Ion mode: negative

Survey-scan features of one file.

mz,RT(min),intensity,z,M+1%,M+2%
448.566,3.41,7.3e1,-,-,-
450.039,3.42,5.7e2,-,-,-
1024.161,3.42,4.5e2,1,51,32
479.042,3.42,3.8e2,1,24,18
927.097,3.42,2.4e2,1,44,33
1397.086,3.42,2.4e2,1,58,66
975.070,3.42,1.6e2,1,51,38
545.013,3.42,1.3e2,-,-,-
445.038,3.42,1.2e2,-,-,-
1263.208,3.42,1.2e2,-,-,-
609.105,3.42,8.5e1,1,34,-
948.017,3.42,3.9e2,1,45,-
463.047,3.42,2.2e2,1,26,23
917.090,3.42,2.2e2,1,46,-
919.072,3.42,2.1e2,1,41,27
385.112,3.44,1.2e2,-,-,-
223.059,3.45,3.6e2,-,-,-
545.969,3.45,1.2e2,-,-,-
451.048,3.47,1.9e2,1,28,21
160.038,3.50,1.0e2,-,-,-
388.066,3.53,1.0e3,1,19,14
446.110,3.55,3.3e2,-,-,-
755.196,3.56,2.6e2,-,-,-
455.091,3.59,8.5e1,-,-,-
537.114,3.63,8.4e1,-,-,-
299.075,3.68,1.0e2,-,-,-
247.060,3.70,1.0e2,-,-,-
455.105,3.70,1.1e2,-,-,-
508.092,3.71,3.5e2,1,21,19
351.121,3.73,8.0e1,-,-,-
739.197,3.75,5.1e3,1,33,10
1133.298,3.75,2.3e2,1,42,21
837.166,3.75,1.5e2,-,-,-
802.197,3.75,8.2e1,-,-,-
1086.294,3.75,2.3e2,-,-,-
400.067,3.79,8.7e1,-,-,-
435.063,3.81,1.3e3,-,-,-
436.054,3.81,1.3e3,1,16,-
450.052,3.81,7.1e2,1,18,19
514.015,3.81,7.8e1,-,-,-
